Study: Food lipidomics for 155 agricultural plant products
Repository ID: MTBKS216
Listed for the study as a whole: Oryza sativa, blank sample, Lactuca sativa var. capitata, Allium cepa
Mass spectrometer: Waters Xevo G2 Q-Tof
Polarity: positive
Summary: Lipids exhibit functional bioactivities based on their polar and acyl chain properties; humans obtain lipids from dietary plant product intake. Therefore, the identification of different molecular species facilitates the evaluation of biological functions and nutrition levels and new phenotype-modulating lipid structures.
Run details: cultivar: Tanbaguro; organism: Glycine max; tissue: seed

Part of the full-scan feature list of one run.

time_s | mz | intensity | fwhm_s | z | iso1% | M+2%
321 | 339.2878 | 6.2e2 | 7 | - | - | -
321 | 900.7200 | 5.9e2 | 13 | - | - | -
321 | 950.7912 | 5.5e2 | 20 | - | - | -
323 | 970.7601 | 8.0e2 | 13 | - | - | -
325 | 195.1200 | 6.4e2 | 13 | - | - | -
325 | 257.1393 | 6.2e2 | 10 | - | - | -
325 | 785.5980 | 5.5e2 | 13 | - | - | -
327 | 784.5751 | 1.8e3 | 17 | - | - | -
329 | 858.6327 | 1.9e3 | 6 | - | - | -
329 | 867.6698 | 1.8e3 | 4 | - | - | -
329 | 966.7553 | 1.8e3 | 4 | - | - | -
329 | 625.5710 | 1.0e3 | 14 | - | - | -
329 | 245.1428 | 6.5e2 | 4 | - | - | -
329 | 229.1061 | 6.4e2 | 12 | - | - | -
329 | 309.2226 | 5.7e2 | 14 | - | - | -
331 | 900.7354 | 1.4e3 | 7 | - | - | -
331 | 712.4831 | 1.3e3 | 7 | 1 | 32 | -
331 | 420.3184 | 1.2e3 | 38 | - | - | -
331 | 968.7593 | 8.3e2 | 8 | - | - | -
331 | 691.5138 | 7.7e2 | 8 | - | - | -
331 | 262.1672 | 6.3e2 | 6 | - | - | -
331 | 662.5686 | 1.6e3 | 11 | - | - | -
331 | 157.0868 | 7.1e2 | 77 | - | - | -
331 | 123.0812 | 6.6e2 | 21 | - | - | -
332 | 664.5677 | 1.6e3 | 6 | - | - | -
332 | 650.5545 | 1.3e3 | 4 | - | - | -
332 | 149.9313 | 1.8e3 | 111 | - | - | -
332 | 690.5092 | 1.7e3 | 6 | - | - | -
332 | 288.1818 | 8.7e2 | 25 | - | - | -
332 | 255.1610 | 8.4e2 | 34 | - | - | -
332 | 181.1252 | 6.9e2 | 14 | - | - | -
333 | 251.1834 | 1.2e3 | 26 | - | - | -
333 | 260.1489 | 7.9e2 | 14 | - | - | -
333 | 267.1438 | 7.9e2 | 8 | - | - | -
333 | 787.6128 | 6.7e2 | 6 | - | - | -
333 | 651.5674 | 6.4e2 | 12 | - | - | -
334 | 903.7366 | 1.7e3 | 10 | - | - | -
334 | 626.5615 | 8.8e2 | 10 | - | - | -
334 | 719.4595 | 8.3e2 | 5 | - | - | -
334 | 551.4971 | 7.2e2 | 10 | - | - | -
334 | 814.6468 | 6.8e2 | 14 | - | - | -
334 | 934.7248 | 6.3e2 | 20 | - | - | -
334 | 371.3154 | 6.2e2 | 13 | - | - | -
334 | 935.7301 | 6.0e2 | 12 | - | - | -
334 | 185.1166 | 5.5e2 | 13 | - | - | -
335 | 690.4983 | 1.7e3 | 27 | - | - | -
335 | 399.3424 | 1.4e3 | 10 | - | - | -
335 | 852.6547 | 1.0e3 | 8 | - | - | -
335 | 932.7751 | 9.7e2 | 14 | - | - | -
335 | 215.1265 | 9.4e2 | 3 | - | - | -
335 | 171.1008 | 8.7e2 | 13 | - | - | -
335 | 684.2020 | 8.5e2 | 5 | - | - | -
335 | 552.5074 | 6.5e2 | 5 | - | - | -
336 | 211.1345 | 1.4e3 | 33 | - | - | -
336 | 183.1008 | 1.2e3 | 26 | - | - | -
336 | 940.7399 | 1.1e3 | 11 | - | - | -
336 | 313.2737 | 6.8e2 | 6 | - | - | -
336 | 253.1455 | 6.0e2 | 25 | - | - | -
336 | 961.7545 | 5.5e2 | 15 | - | - | -
337 | 948.6674 | 9.7e2 | 18 | - | - | -
337 | 1014.6870 | 9.3e2 | 7 | - | - | -
337 | 944.7853 | 9.3e2 | 18 | - | - | -
337 | 942.7555 | 8.9e2 | 13 | - | - | -
337 | 428.3809 | 7.8e2 | 16 | - | - | -
337 | 101.0597 | 7.5e2 | 13 | - | - | -
337 | 893.7161 | 6.4e2 | 11 | - | - | -
337 | 918.7312 | 5.8e2 | 8 | - | - | -
337 | 971.7681 | 5.5e2 | 7 | - | - | -
339 | 962.7165 | 1.0e3 | 9 | - | - | -
342 | 945.7483 | 8.7e2 | 14 | - | - | -
342 | 846.6351 | 6.5e2 | 16 | - | - | -
344 | 712.4939 | 1.0e3 | 20 | - | - | -
344 | 229.1436 | 7.9e2 | 38 | - | - | -
344 | 922.7821 | 7.2e2 | 8 | - | - | -
346 | 251.1872 | 1.3e3 | 22 | - | - | -
346 | 193.1444 | 1.0e3 | 18 | - | - | -
346 | 808.6643 | 6.2e2 | 13 | - | - | -
346 | 167.1092 | 6.1e2 | 40 | - | - | -
346 | 896.7699 | 5.6e2 | 26 | - | - | -
347 | 853.6828 | 2.0e3 | 15 | - | - | -
347 | 873.6350 | 1.8e3 | 30 | - | - | -
347 | 947.6728 | 1.7e3 | 19 | 1 | 42 | -
347 | 891.6942 | 7.5e2 | 13 | - | - | -
347 | 156.1127 | 6.3e2 | 13 | - | - | -
347 | 255.1553 | 5.4e2 | 24 | - | - | -
348 | 898.7739 | 7.0e2 | 9 | 1 | 75 | -
349 | 954.7550 | 1.3e3 | 7 | - | - | -
349 | 638.4516 | 7.4e2 | 11 | - | - | -
349 | 211.1295 | 7.3e2 | 8 | - | - | -
349 | 114.0924 | 5.7e2 | 9 | - | - | -
351 | 943.7377 | 1.3e3 | 10 | - | - | -
351 | 716.5041 | 1.1e3 | 17 | - | - | -
351 | 869.6900 | 8.5e2 | 9 | - | - | -
351 | 966.7296 | 8.4e2 | 21 | - | - | -
351 | 949.7978 | 7.3e2 | 15 | - | - | -
351 | 860.6310 | 7.3e2 | 7 | - | - | -
351 | 759.5662 | 7.2e2 | 19 | - | - | -
351 | 984.7660 | 6.5e2 | 9 | - | - | -
353 | 964.7319 | 1.9e3 | 15 | - | - | -
353 | 828.6627 | 1.5e3 | 11 | 1 | 35 | -
353 | 925.7765 | 1.3e3 | 10 | - | - | -
353 | 1017.6907 | 1.1e3 | 8 | - | - | -
355 | 444.4040 | 6.8e2 | 33 | - | - | -
357 | 942.7551 | 2.0e3 | 12 | - | - | -
357 | 949.6796 | 1.9e3 | 10 | - | - | -
357 | 895.7325 | 9.8e2 | 11 | - | - | -
357 | 896.7503 | 7.3e2 | 21 | - | - | -
357 | 269.2477 | 6.7e2 | 38 | - | - | -
359 | 943.7667 | 2.0e3 | 18 | 1 | 88 | -
359 | 217.1092 | 6.9e2 | 12 | - | - | -
361 | 951.6998 | 9.7e2 | 22 | - | - | -
361 | 205.0836 | 6.3e2 | 16 | - | - | -
361 | 241.1455 | 5.9e2 | 24 | - | - | -
363 | 946.7683 | 1.2e3 | 25 | - | - | -
363 | 712.4882 | 1.2e3 | 19 | - | - | -
363 | 692.5568 | 1.1e3 | 17 | - | - | -
363 | 958.7771 | 1.0e3 | 12 | - | - | -
363 | 716.5260 | 1.0e3 | 40 | - | - | -
363 | 988.8048 | 9.8e2 | 12 | 1 | 47 | -
363 | 103.1130 | 7.9e2 | 64 | - | - | -
363 | 169.0838 | 7.4e2 | 10 | - | - | -
363 | 271.1533 | 5.7e2 | 16 | - | - | -
365 | 936.7524 | 1.5e3 | 19 | - | - | -
365 | 420.3143 | 1.5e3 | 19 | - | - | -
365 | 941.7355 | 7.8e2 | 12 | - | - | -
365 | 614.5714 | 6.4e2 | 8 | - | - | -
367 | 925.7288 | 1.3e3 | 12 | - | - | -
367 | 1009.7931 | 1.2e3 | 12 | - | - | -
367 | 914.6958 | 9.1e2 | 12 | - | - | -
367 | 967.7511 | 7.8e2 | 22 | - | - | -
367 | 371.3152 | 7.4e2 | 27 | - | - | -
367 | 930.6505 | 7.0e2 | 12 | - | - | -
367 | 925.6794 | 7.0e2 | 20 | - | - | -
367 | 887.6460 | 6.4e2 | 14 | - | - | -
369 | 883.7036 | 1.4e3 | 12 | - | - | -
369 | 873.6436 | 1.2e3 | 16 | - | - | -
369 | 193.1434 | 1.0e3 | 18 | - | - | -
369 | 919.7850 | 8.7e2 | 18 | - | - | -
369 | 922.7478 | 8.7e2 | 8 | - | - | -
369 | 897.7375 | 7.4e2 | 18 | - | - | -
369 | 708.6152 | 7.1e2 | 8 | - | - | -
371 | 1011.8048 | 5.9e2 | 16 | - | - | -
373 | 784.5753 | 9.9e2 | 18 | - | - | -
373 | 718.5314 | 6.3e2 | 54 | - | - | -
375 | 190.9585 | 1.4e3 | 57 | - | - | -
375 | 183.1018 | 1.3e3 | 24 | - | - | -
375 | 1002.7998 | 1.2e3 | 12 | - | - | -
375 | 707.6043 | 1.0e3 | 17 | - | - | -
375 | 239.1282 | 6.6e2 | 42 | - | - | -
377 | 947.7911 | 1.3e3 | 22 | - | - | -
377 | 209.1171 | 8.9e2 | 41 | - | - | -
377 | 269.2456 | 7.4e2 | 6 | - | - | -
377 | 959.7970 | 7.3e2 | 24 | - | - | -
379 | 921.7695 | 1.5e3 | 16 | - | - | -
379 | 449.3405 | 7.3e2 | 24 | - | - | -
379 | 1012.8028 | 7.1e2 | 25 | - | - | -
379 | 123.0813 | 6.4e2 | 30 | - | - | -
379 | 920.7260 | 5.6e2 | 13 | - | - | -
382 | 279.1566 | 2.0e3 | 39 | - | - | -
382 | 197.1180 | 6.7e2 | 34 | - | - | -
383 | 211.1330 | 1.2e3 | 32 | - | - | -
383 | 399.3472 | 1.1e3 | 20 | - | - | -
383 | 401.2885 | 7.7e2 | 10 | - | - | -
383 | 920.7674 | 6.7e2 | 15 | - | - | -
385 | 873.7141 | 2.0e3 | 13 | - | - | -
385 | 397.3815 | 1.6e3 | 8 | - | - | -
385 | 899.7685 | 1.2e3 | 9 | - | - | -
385 | 889.6891 | 9.6e2 | 12 | - | - | -
385 | 1040.8412 | 8.9e2 | 10 | - | - | -
385 | 153.0935 | 7.7e2 | 21 | - | - | -
386 | 188.9587 | 1.2e3 | 19 | - | - | -
386 | 712.4884 | 1.0e3 | 19 | - | - | -
386 | 874.7557 | 6.2e2 | 18 | - | - | -
387 | 716.5153 | 1.4e3 | 36 | 1 | 22 | -
387 | 978.8227 | 9.0e2 | 13 | - | - | -
387 | 996.7991 | 6.7e2 | 37 | - | - | -
389 | 947.8159 | 9.1e2 | 13 | - | - | -
391 | 715.5092 | 1.3e3 | 39 | - | - | -
391 | 691.4910 | 6.7e2 | 19 | - | - | -
391 | 444.4007 | 6.4e2 | 9 | - | - | -
391 | 205.0831 | 6.3e2 | 31 | - | - | -
392 | 935.7058 | 1.9e3 | 11 | - | - | -
392 | 213.1070 | 6.3e2 | 13 | - | - | -
392 | 309.2196 | 5.7e2 | 16 | - | - | -
394 | 129.1030 | 1.2e3 | 22 | - | - | -
394 | 895.7553 | 1.0e3 | 11 | - | - | -
394 | 886.5991 | 9.6e2 | 10 | - | - | -
396 | 913.5975 | 1.3e3 | 12 | - | - | -
396 | 922.7397 | 1.2e3 | 13 | - | - | -
396 | 892.6885 | 1.2e3 | 16 | - | - | -
396 | 892.7250 | 1.1e3 | 16 | - | - | -
396 | 1027.8266 | 7.7e2 | 21 | - | - | -
398 | 891.7081 | 1.8e3 | 17 | - | - | -
398 | 907.6802 | 1.5e3 | 14 | - | - | -
398 | 1029.8322 | 1.2e3 | 14 | - | - | -
398 | 913.5294 | 1.1e3 | 14 | - | - | -
398 | 870.7205 | 7.1e2 | 19 | - | - | -
398 | 157.0856 | 5.6e2 | 14 | - | - | -
400 | 1029.8533 | 1.4e3 | 17 | - | - | -
400 | 899.7275 | 1.2e3 | 12 | - | - | -
400 | 1042.8663 | 1.2e3 | 14 | - | - | -
400 | 758.5634 | 6.8e2 | 25 | - | - | -
402 | 960.8071 | 1.4e3 | 17 | - | - | -
402 | 968.8051 | 8.1e2 | 13 | - | - | -
404 | 251.1858 | 1.4e3 | 37 | - | - | -
404 | 211.1328 | 1.2e3 | 19 | - | - | -
404 | 708.6156 | 7.7e2 | 6 | - | - | -
404 | 260.1509 | 5.7e2 | 28 | - | - | -
405 | 951.7862 | 1.9e3 | 8 | - | - | -
405 | 1028.8243 | 1.2e3 | 10 | - | - | -
405 | 875.7571 | 1.1e3 | 18 | - | - | -
405 | 905.7448 | 1.0e3 | 16 | - | - | -
405 | 253.1439 | 7.7e2 | 10 | - | - | -
405 | 925.7746 | 6.5e2 | 10 | - | - | -
405 | 719.4564 | 5.9e2 | 8 | - | - | -
406 | 907.7749 | 1.5e3 | 15 | - | - | -
406 | 427.3759 | 1.3e3 | 49 | 1 | 42 | -
406 | 205.0873 | 5.9e2 | 12 | - | - | -
408 | 914.9150 | 2.0e3 | 6 | - | - | -
408 | 1030.8831 | 1.5e3 | 10 | - | - | -
408 | 1031.8703 | 1.4e3 | 13 | 1 | 61 | -
408 | 420.3236 | 1.0e3 | 12 | - | - | -
408 | 988.8065 | 8.4e2 | 17 | - | - | -
410 | 898.7698 | 2.0e3 | 11 | - | - | -
410 | 898.7319 | 1.8e3 | 18 | - | - | -
410 | 958.8006 | 1.8e3 | 14 | 1 | 45 | -
410 | 1044.8724 | 1.0e3 | 17 | 1 | 66 | -
410 | 922.7542 | 8.6e2 | 9 | - | - | -
410 | 915.4468 | 8.6e2 | 11 | - | - | -
412 | 933.7810 | 1.9e3 | 11 | - | - | -
412 | 871.7426 | 1.5e3 | 11 | - | - | -
412 | 909.7076 | 1.2e3 | 14 | - | - | -
412 | 970.8326 | 8.6e2 | 14 | - | - | -
414 | 1030.8566 | 1.6e3 | 20 | - | - | -
414 | 915.5448 | 1.0e3 | 17 | - | - | -
414 | 959.8258 | 8.4e2 | 13 | - | - | -
414 | 917.0846 | 6.2e2 | 8 | - | - | -
414 | 998.8185 | 5.9e2 | 14 | - | - | -
416 | 1026.8387 | 1.6e3 | 10 | - | - | -
416 | 892.7691 | 1.4e3 | 8 | - | - | -
416 | 939.8063 | 1.0e3 | 12 | - | - | -
416 | 966.7931 | 6.6e2 | 10 | 1 | 92 | -
418 | 911.5973 | 1.7e3 | 12 | - | - | -
418 | 876.7741 | 9.7e2 | 15 | - | - | -
419 | 444.4024 | 7.3e2 | 27 | - | - | -
419 | 962.8225 | 6.2e2 | 27 | - | - | -
419 | 115.0777 | 6.2e2 | 21 | - | - | -
419 | 371.3153 | 6.0e2 | 36 | - | - | -
422 | 690.5050 | 1.3e3 | 21 | - | - | -
422 | 782.5770 | 6.9e2 | 18 | - | - | -
422 | 399.3436 | 6.8e2 | 43 | - | - | -
423 | 908.6954 | 7.8e2 | 15 | - | - | -
423 | 101.0604 | 5.6e2 | 21 | - | - | -
425 | 228.1953 | 1.3e3 | 53 | - | - | -
425 | 227.1262 | 9.1e2 | 14 | - | - | -
425 | 715.4993 | 8.6e2 | 22 | - | - | -
425 | 947.8131 | 5.8e2 | 13 | - | - | -
426 | 169.0839 | 1.1e3 | 43 | - | - | -
426 | 870.7311 | 6.9e2 | 17 | - | - | -
426 | 908.7887 | 6.2e2 | 12 | - | - | -
428 | 907.6770 | 1.9e3 | 8 | - | - | -
428 | 986.8020 | 9.6e2 | 17 | - | - | -
428 | 1006.8553 | 9.5e2 | 19 | - | - | -
428 | 1033.8847 | 7.4e2 | 36 | - | - | -
430 | 913.6145 | 1.8e3 | 16 | - | - | -
430 | 874.7518 | 1.7e3 | 13 | - | - | -
430 | 892.6920 | 1.5e3 | 13 | - | - | -
430 | 279.1598 | 1.4e3 | 35 | - | - | -
430 | 1002.8308 | 1.2e3 | 6 | - | - | -
430 | 986.8492 | 1.2e3 | 22 | - | - | -
430 | 1016.8666 | 1.1e3 | 9 | - | - | -
430 | 599.4981 | 9.6e2 | 16 | - | - | -
430 | 857.7502 | 9.5e2 | 14 | - | - | -
430 | 970.8092 | 6.5e2 | 14 | - | - | -
432 | 987.8057 | 1.5e3 | 16 | - | - | -
432 | 917.5820 | 1.1e3 | 12 | - | - | -
432 | 1001.8388 | 7.8e2 | 10 | - | - | -
432 | 420.3258 | 7.2e2 | 16 | - | - | -
432 | 716.5312 | 6.6e2 | 20 | - | - | -
435 | 969.8233 | 1.7e3 | 11 | - | - | -
435 | 968.8230 | 1.6e3 | 14 | - | - | -
435 | 968.7977 | 1.1e3 | 8 | - | - | -
435 | 946.8319 | 1.0e3 | 17 | - | - | -
437 | 170.1296 | 1.8e3 | 44 | - | - | -
437 | 916.6210 | 1.3e3 | 16 | - | - | -
437 | 875.7502 | 1.2e3 | 20 | - | - | -
437 | 782.5532 | 6.8e2 | 12 | - | - | -
439 | 936.6950 | 1.1e3 | 24 | - | - | -
439 | 155.1067 | 9.1e2 | 93 | - | - | -
439 | 205.0884 | 6.9e2 | 10 | - | - | -
441 | 875.7750 | 1.4e3 | 18 | - | - | -
441 | 190.9559 | 1.3e3 | 60 | - | - | -
441 | 427.3846 | 1.1e3 | 26 | - | - | -
441 | 783.5686 | 7.1e2 | 16 | - | - | -
441 | 939.8242 | 6.4e2 | 14 | - | - | -
441 | 955.6973 | 5.6e2 | 19 | - | - | -
442 | 925.7749 | 1.2e3 | 32 | - | - | -
442 | 926.7391 | 1.1e3 | 12 | - | - | -
442 | 169.0901 | 6.7e2 | 11 | - | - | -
442 | 237.1750 | 5.6e2 | 12 | - | - | -
444 | 858.7684 | 1.9e3 | 6 | - | - | -
444 | 962.8222 | 1.5e3 | 8 | - | - | -
444 | 251.1837 | 1.5e3 | 64 | - | - | -
444 | 892.6126 | 9.5e2 | 10 | - | - | -
444 | 949.7746 | 6.5e2 | 10 | - | - | -
446 | 857.7607 | 2.0e3 | 10 | - | - | -
446 | 988.8453 | 1.4e3 | 17 | - | - | -
446 | 985.8366 | 1.3e3 | 24 | - | - | -
446 | 911.6679 | 1.2e3 | 8 | - | - | -
446 | 877.7729 | 7.0e2 | 16 | - | - | -
446 | 1034.8905 | 6.3e2 | 12 | - | - | -
449 | 1030.8677 | 1.6e3 | 14 | 1 | 79 | -
449 | 914.6265 | 1.5e3 | 24 | - | - | -
449 | 1004.8343 | 1.3e3 | 22 | - | - | -
451 | 988.8319 | 1.9e3 | 16 | - | - | -
451 | 1044.8822 | 1.1e3 | 30 | - | - | -
451 | 195.1232 | 6.1e2 | 40 | - | - | -
451 | 907.8314 | 5.5e2 | 17 | - | - | -
453 | 986.8198 | 1.9e3 | 9 | - | - | -
453 | 399.3465 | 8.0e2 | 34 | - | - | -
453 | 1107.9011 | 8.0e2 | 7 | - | - | -
453 | 420.3071 | 7.5e2 | 14 | - | - | -
453 | 153.0914 | 6.0e2 | 9 | - | - | -
453 | 918.6176 | 5.8e2 | 16 | - | - | -
455 | 227.1281 | 1.0e3 | 19 | - | - | -
455 | 911.7103 | 9.6e2 | 17 | - | - | -
455 | 941.7594 | 7.5e2 | 20 | - | - | -
455 | 193.1446 | 7.0e2 | 9 | - | - | -
456 | 947.7696 | 1.5e3 | 24 | - | - | -
456 | 908.7493 | 9.9e2 | 14 | - | - | -
456 | 1025.8273 | 5.9e2 | 10 | - | - | -
458 | 916.6246 | 1.5e3 | 20 | - | - | -
460 | 966.7804 | 1.5e3 | 11 | - | - | -
460 | 983.8152 | 1.0e3 | 18 | - | - | -
462 | 977.8110 | 1.0e3 | 9 | - | - | -
462 | 908.8032 | 8.3e2 | 34 | - | - | -
462 | 894.4877 | 8.2e2 | 12 | - | - | -
462 | 876.7112 | 7.2e2 | 15 | - | - | -
462 | 935.6735 | 5.8e2 | 15 | - | - | -
465 | 987.8269 | 8.6e2 | 38 | - | - | -
467 | 961.8479 | 1.5e3 | 20 | - | - | -
467 | 905.7971 | 1.4e3 | 15 | - | - | -
467 | 950.7618 | 9.7e2 | 20 | - | - | -
467 | 901.6364 | 7.0e2 | 13 | - | - | -
469 | 930.8121 | 2.0e3 | 17 | - | - | -
469 | 427.3791 | 9.9e2 | 17 | - | - | -
469 | 912.7431 | 9.4e2 | 11 | - | - | -
471 | 916.6748 | 1.4e3 | 26 | 1 | 54 | -
471 | 279.1571 | 1.2e3 | 35 | - | - | -
471 | 766.6958 | 1.1e3 | 8 | - | - | -
471 | 926.7952 | 8.7e2 | 17 | - | - | -
473 | 928.8070 | 1.0e3 | 13 | - | - | -
475 | 983.8119 | 9.1e2 | 15 | - | - | -
475 | 900.6451 | 5.8e2 | 15 | - | - | -
477 | 597.4855 | 2.0e3 | 6 | - | - | -
477 | 1038.6186 | 1.2e3 | 11 | - | - | -
477 | 968.7883 | 1.0e3 | 21 | - | - | -
477 | 933.8293 | 8.3e2 | 21 | - | - | -
477 | 979.8120 | 6.9e2 | 17 | - | - | -
479 | 951.8008 | 1.5e3 | 15 | 1 | 81 | -
479 | 879.7418 | 1.1e3 | 17 | - | - | -
479 | 950.7845 | 1.0e3 | 19 | - | - | -
479 | 1005.8216 | 6.4e2 | 15 | - | - | -
481 | 901.8062 | 1.7e3 | 15 | - | - | -
481 | 943.8270 | 1.5e3 | 23 | - | - | -
484 | 931.8079 | 1.6e3 | 13 | - | - | -
484 | 251.1885 | 1.3e3 | 9 | - | - | -
484 | 932.8328 | 8.3e2 | 11 | - | - | -
486 | 419.3135 | 1.8e3 | 9 | - | - | -
488 | 969.8078 | 7.2e2 | 13 | - | - | -
492 | 1040.6561 | 1.0e3 | 11 | - | - | -
492 | 794.7309 | 8.0e2 | 13 | - | - | -
494 | 952.8276 | 1.8e3 | 15 | 1 | 77 | -
494 | 902.3001 | 1.2e3 | 9 | - | - | -
494 | 926.8312 | 1.0e3 | 13 | - | - | -
494 | 1041.6361 | 6.3e2 | 24 | - | - | -
494 | 951.8552 | 5.4e2 | 24 | - | - | -
501 | 919.6996 | 1.4e3 | 9 | - | - | -
501 | 978.8747 | 8.8e2 | 15 | - | - | -
503 | 190.9580 | 1.1e3 | 11 | - | - | -
503 | 188.9626 | 6.6e2 | 22 | - | - | -
505 | 972.8377 | 1.6e3 | 18 | - | - | -
505 | 690.5047 | 9.6e2 | 9 | - | - | -
507 | 875.5038 | 1.5e3 | 9 | - | - | -
514 | 897.6328 | 1.8e3 | 13 | 3 | 106 | -
514 | 882.4284 | 1.6e3 | 7 | - | - | -
514 | 601.5070 | 1.5e3 | 9 | - | - | -
516 | 881.7187 | 1.6e3 | 18 | - | - | -
518 | 955.8451 | 1.6e3 | 9 | - | - | -
518 | 940.6884 | 6.6e2 | 13 | - | - | -
520 | 1000.8671 | 1.7e3 | 21 | - | - | -
520 | 419.3225 | 7.1e2 | 21 | - | - | -
523 | 147.9325 | 1.4e3 | 35 | - | - | -
523 | 895.7629 | 1.2e3 | 20 | - | - | -
523 | 251.1839 | 1.1e3 | 13 | - | - | -
523 | 886.5633 | 1.1e3 | 13 | - | - | -
523 | 986.8347 | 9.0e2 | 18 | - | - | -
525 | 930.8217 | 9.4e2 | 8 | - | - | -
527 | 991.8560 | 1.8e3 | 11 | - | - | -
527 | 948.8476 | 9.4e2 | 13 | - | - | -
